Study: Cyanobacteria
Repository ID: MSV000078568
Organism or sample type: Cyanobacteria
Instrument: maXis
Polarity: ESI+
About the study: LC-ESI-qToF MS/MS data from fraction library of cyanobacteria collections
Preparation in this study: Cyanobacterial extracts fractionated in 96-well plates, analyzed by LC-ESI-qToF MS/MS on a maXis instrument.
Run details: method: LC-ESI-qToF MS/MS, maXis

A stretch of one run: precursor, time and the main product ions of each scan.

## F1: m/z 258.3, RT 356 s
[58.7, 5.5], [64.2, 5.0]
[74.5, 5.4], [188.0, 4.8]
[205.0, 4.6], [207.2, 5.9]
[221.6, 4.6], [256.3, 14.3]
[256.3, 13.6], [258.3, 100.0]

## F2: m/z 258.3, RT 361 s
[123.1, 7.4], [130.9, 7.8]
[135.1, 7.0], [141.2, 8.1]
[184.9, 7.1], [207.2, 7.7]
[216.0, 7.0], [256.3, 10.7]
[256.3, 37.6], [258.3, 100.0]

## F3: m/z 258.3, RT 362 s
[129.1, 5.8], [130.7, 5.4]
[180.3, 5.5], [214.6, 6.7]
[223.4, 6.5], [240.3, 5.8]
[256.3, 9.9], [256.3, 35.1]
[258.2, 7.9], [258.3, 100.0]

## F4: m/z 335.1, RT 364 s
[176.0, 7.6], [185.1, 10.1]
[195.1, 9.0], [235.1, 12.2]
[237.1, 7.5], [258.3, 8.5]
[276.9, 8.3], [333.2, 7.8]
[333.2, 7.6], [335.1, 100.0]

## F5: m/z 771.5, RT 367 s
[159.0, 7.2], [227.0, 10.4]
[361.2, 7.2], [498.9, 11.5]
[636.9, 7.2], [638.7, 8.9]
[639.7, 7.5], [699.9, 8.1]
[700.9, 7.8], [771.5, 100.0]

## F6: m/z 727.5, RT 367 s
[161.0, 5.7], [243.9, 5.7]
[288.9, 5.9], [613.1, 6.4]
[623.4, 6.2], [639.1, 6.2]
[651.3, 7.0], [661.0, 6.2]
[667.3, 6.8], [727.5, 100.0]

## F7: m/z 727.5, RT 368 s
[135.0, 2.8], [201.0, 3.0]
[226.9, 5.8], [553.8, 3.0]
[563.6, 2.7], [665.3, 3.9]
[686.2, 2.7], [707.5, 2.9]
[727.5, 100.0], [727.8, 3.9]

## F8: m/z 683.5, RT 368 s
[227.0, 5.1], [286.9, 7.0]
[287.1, 5.7], [503.0, 6.0]
[549.7, 7.5], [608.8, 7.0]
[665.9, 5.2], [680.5, 5.2]
[683.3, 5.2], [683.4, 100.0]

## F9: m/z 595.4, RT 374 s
[135.1, 3.1], [267.6, 2.6]
[277.1, 2.4], [331.2, 2.4]
[477.8, 2.6], [509.3, 2.7]
[517.9, 2.4], [595.3, 2.4]
[595.4, 100.0], [595.5, 3.1]

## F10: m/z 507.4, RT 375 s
[155.1, 5.7], [183.0, 5.2]
[243.1, 7.5], [301.1, 5.7]
[372.6, 6.8], [379.1, 6.1]
[384.2, 5.3], [419.9, 5.0]
[424.2, 7.2], [507.3, 100.0]

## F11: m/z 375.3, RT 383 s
[138.1, 6.7], [263.1, 9.0]
[274.9, 6.9], [298.2, 6.9]
[300.2, 7.8], [311.1, 7.5]
[345.8, 6.9], [368.1, 6.9]
[373.2, 12.1], [375.3, 100.0]

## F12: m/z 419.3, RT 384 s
[147.0, 3.8], [149.0, 4.7]
[323.3, 3.1], [350.9, 5.5]
[354.8, 3.1], [357.9, 3.1]
[372.9, 2.9], [400.3, 3.4]
[419.2, 16.5], [419.3, 100.0]

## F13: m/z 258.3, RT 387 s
[111.1, 5.6], [151.1, 5.8]
[179.0, 5.6], [189.2, 10.4]
[208.2, 5.6], [214.2, 5.6]
[224.4, 6.0], [241.3, 6.1]
[256.3, 12.6], [258.3, 100.0]

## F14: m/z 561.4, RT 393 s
[356.9, 8.5], [371.2, 9.6]
[378.2, 8.7], [401.2, 9.4]
[430.9, 8.9], [458.4, 13.4]
[481.5, 9.1], [551.3, 11.8]
[561.3, 9.4], [561.4, 100.0]

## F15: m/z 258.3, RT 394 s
[121.6, 7.2], [174.2, 5.5]
[185.0, 6.8], [205.0, 5.8]
[216.6, 5.5], [226.2, 5.6]
[233.1, 5.5], [256.3, 12.6]
[256.3, 15.6], [258.3, 100.0]

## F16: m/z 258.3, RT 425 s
[113.1, 6.7], [155.2, 6.3]
[161.1, 6.7], [206.0, 5.8]
[206.0, 7.1], [207.2, 7.8]
[215.0, 5.7], [256.3, 11.6]
[258.3, 100.0], [258.3, 5.9]

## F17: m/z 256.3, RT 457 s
[102.1, 7.1], [121.1, 7.0]
[158.9, 6.8], [185.0, 7.6]
[197.0, 7.1], [203.0, 9.0]
[206.0, 7.1], [214.9, 7.7]
[222.6, 7.3], [256.3, 100.0]

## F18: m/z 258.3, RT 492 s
[133.0, 9.4], [133.1, 14.0]
[151.5, 8.5], [179.0, 8.7]
[221.5, 8.5], [227.1, 9.2]
[242.1, 8.5], [256.3, 39.7]
[258.1, 10.4], [258.3, 100.0]

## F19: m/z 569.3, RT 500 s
[226.9, 8.2], [228.0, 3.0]
[362.9, 3.0], [363.9, 2.8]
[365.5, 3.0], [425.8, 3.0]
[430.9, 7.2], [456.3, 2.7]
[521.8, 2.8], [569.2, 100.0]

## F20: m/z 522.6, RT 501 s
[220.9, 6.4], [268.3, 7.2]
[278.2, 9.3], [308.7, 7.0]
[388.9, 7.9], [457.1, 6.7]
[457.2, 6.7], [486.3, 9.8]
[505.3, 7.3], [522.6, 100.0]

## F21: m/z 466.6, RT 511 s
[140.9, 3.6], [185.6, 4.2]
[288.9, 3.9], [325.7, 3.4]
[353.3, 3.1], [432.3, 3.0]
[463.3, 4.7], [466.3, 8.8]
[466.5, 100.0], [466.8, 6.5]

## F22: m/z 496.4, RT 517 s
[227.0, 44.2], [242.3, 9.4]
[288.9, 9.4], [362.9, 17.3]
[373.2, 9.8], [428.3, 9.9]
[494.4, 9.6], [494.6, 100.0]
[496.3, 29.5], [496.6, 19.0]

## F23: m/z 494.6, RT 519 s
[108.7, 9.8], [221.6, 11.1]
[227.0, 31.3], [288.9, 55.8]
[329.2, 10.4], [362.9, 10.9]
[424.8, 9.5], [424.9, 12.2]
[492.6, 11.3], [494.6, 100.0]

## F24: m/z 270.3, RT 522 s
[107.0, 4.9], [110.1, 3.1]
[126.0, 3.1], [136.7, 3.7]
[203.0, 3.5], [213.0, 3.4]
[254.2, 3.1], [270.1, 3.9]
[270.2, 3.2], [270.3, 100.0]

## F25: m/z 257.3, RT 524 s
[76.5, 14.3], [103.1, 17.5]
[117.1, 33.6], [125.1, 13.8]
[139.1, 14.3], [189.2, 14.0]
[197.1, 15.1], [213.5, 13.0]
[257.1, 12.7], [257.2, 100.0]

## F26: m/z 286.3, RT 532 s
[146.0, 2.4], [155.1, 2.3]
[166.8, 2.2], [169.2, 2.3]
[196.6, 2.4], [200.2, 2.6]
[220.9, 4.4], [226.9, 2.6]
[284.3, 52.6], [286.3, 100.0]

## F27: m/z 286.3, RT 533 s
[284.3, 100.0], [286.3, 77.5]

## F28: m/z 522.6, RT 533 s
[290.9, 5.9], [310.9, 5.9]
[342.7, 6.9], [372.9, 6.6]
[413.1, 5.8], [432.0, 6.3]
[453.9, 6.0], [478.3, 6.3]
[522.2, 5.8], [522.6, 100.0]

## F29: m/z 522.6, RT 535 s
[64.3, 4.1], [159.0, 4.5]
[185.1, 3.6], [298.2, 4.4]
[380.9, 4.8], [461.0, 4.2]
[489.8, 4.1], [503.3, 4.5]
[520.2, 5.2], [522.6, 100.0]

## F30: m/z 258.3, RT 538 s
[131.0, 10.9], [139.1, 8.3]
[165.2, 8.1], [192.9, 8.4]
[217.9, 8.1], [237.2, 12.4]
[241.7, 8.1], [256.3, 15.9]
[256.3, 17.1], [258.3, 100.0]
